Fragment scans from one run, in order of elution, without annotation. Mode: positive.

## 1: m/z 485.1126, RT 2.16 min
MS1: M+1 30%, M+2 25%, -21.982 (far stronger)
| m/z | I |
| --- | --- |
| 53.0727 | 922 |
| 89.0099 | 840 |
| 362.7638 | 1000 |
| 372.3858 | 954 |
| 485.1115 | 898 |

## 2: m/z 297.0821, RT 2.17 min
| m/z | I |
| --- | --- |
| 73.0475 | 73 |
| 91.0579 | 240 |
| 225.0434 | 161 |
| 227.0228 | 27 |
| 251.0050 | 46 |
| 256.2636 | 74 |
| 265.0204 | 35 |
| 266.9989 | 185 |
| 281.0512 | 302 |
| 283.0302 | 1000 |

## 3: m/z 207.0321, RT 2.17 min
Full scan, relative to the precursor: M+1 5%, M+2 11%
| m/z | I |
| --- | --- |
| 53.3212 | 542 |
| 57.6666 | 556 |
| 60.0627 | 642 |
| 64.9028 | 720 |
| 73.7743 | 647 |
| 103.6337 | 1000 |
| 129.1582 | 621 |
| 136.3636 | 654 |
| 143.7368 | 667 |

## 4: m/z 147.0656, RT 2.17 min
| m/z | I |
| --- | --- |
| 51.3796 | 487 |
| 56.6426 | 489 |
| 70.4591 | 535 |
| 87.4618 | 637 |
| 92.1555 | 1000 |
| 101.6401 | 609 |
| 119.0852 | 796 |
| 119.8227 | 612 |
| 130.1932 | 633 |

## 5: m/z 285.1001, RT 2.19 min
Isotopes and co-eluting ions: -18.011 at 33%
| m/z | I |
| --- | --- |
| 224.0642 | 30 |
| 225.0427 | 1000 |
| 225.0618 | 309 |
| 226.0421 | 41 |
| 227.0214 | 186 |
| 227.0408 | 479 |
| 229.0011 | 50 |
| 229.0202 | 50 |
| 268.9771 | 129 |

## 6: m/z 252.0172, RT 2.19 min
| m/z | I |
| --- | --- |
| 167.0556 | 754 |
| 168.0553 | 769 |
| 201.2593 | 507 |
| 216.8560 | 480 |
| 229.0015 | 1000 |

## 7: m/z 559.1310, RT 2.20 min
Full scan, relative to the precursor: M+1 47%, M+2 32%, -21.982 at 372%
| m/z | I |
| --- | --- |
| 75.0447 | 21 |
| 91.0581 | 69 |
| 182.7911 | 23 |
| 207.7922 | 27 |
| 215.8954 | 21 |
| 225.0613 | 45 |
| 226.0624 | 32 |
| 287.0071 | 33 |
| 288.0081 | 40 |
| 289.0074 | 32 |
| 302.0590 | 35 |
| 358.0670 | 37 |
| 359.0667 | 45 |
| 360.0689 | 37 |
| 421.1382 | 27 |
| 559.1312 | 1000 |

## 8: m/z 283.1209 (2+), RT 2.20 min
| m/z | I |
| --- | --- |
| 223.0636 | 622 |
| 225.0428 | 1000 |
| 227.0222 | 117 |
| 301.0586 | 53 |

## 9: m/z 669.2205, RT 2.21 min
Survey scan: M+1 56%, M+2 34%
| m/z | I |
| --- | --- |
| 59.0613 | 1000 |
| 89.8897 | 24 |
| 107.9029 | 26 |
| 128.1287 | 24 |
| 252.8808 | 25 |
| 273.3162 | 28 |
| 368.0885 | 26 |
| 377.1119 | 27 |
| 616.1569 | 32 |

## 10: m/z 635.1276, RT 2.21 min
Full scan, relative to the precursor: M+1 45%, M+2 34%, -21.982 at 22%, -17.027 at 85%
| m/z | I |
| --- | --- |
| 62.9548 | 148 |
| 91.0581 | 406 |
| 167.0550 | 164 |
| 466.6542 | 179 |
| 635.1326 | 1000 |

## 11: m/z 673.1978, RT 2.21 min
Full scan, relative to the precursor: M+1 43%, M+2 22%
| m/z | I |
| --- | --- |
| 57.9450 | 128 |
| 59.0613 | 1000 |
| 91.0580 | 196 |
| 113.9524 | 156 |
| 397.8650 | 190 |
| 406.4937 | 204 |
| 469.5628 | 189 |
| 518.7325 | 172 |
| 622.9716 | 213 |

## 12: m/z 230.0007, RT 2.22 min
| m/z | I |
| --- | --- |
| 60.1570 | 653 |
| 74.5715 | 663 |
| 86.3245 | 717 |
| 92.1556 | 984 |
| 134.5265 | 802 |
| 157.0346 | 763 |
| 170.2650 | 807 |
| 170.7567 | 1000 |
| 180.3110 | 753 |

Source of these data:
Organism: Homo sapiens
Instrument: Thermo Scientific Q Exactive Orbitrap
Sample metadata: treatment: intracerebroventricular transplantation of allogeneic neural stem cells; time: run-in end (before transplantation); clinical group: secondary progressive multiple sclerosis; method: lipidomics positive mode; material: cerebrospinal fluid; time group: REND
Dataset: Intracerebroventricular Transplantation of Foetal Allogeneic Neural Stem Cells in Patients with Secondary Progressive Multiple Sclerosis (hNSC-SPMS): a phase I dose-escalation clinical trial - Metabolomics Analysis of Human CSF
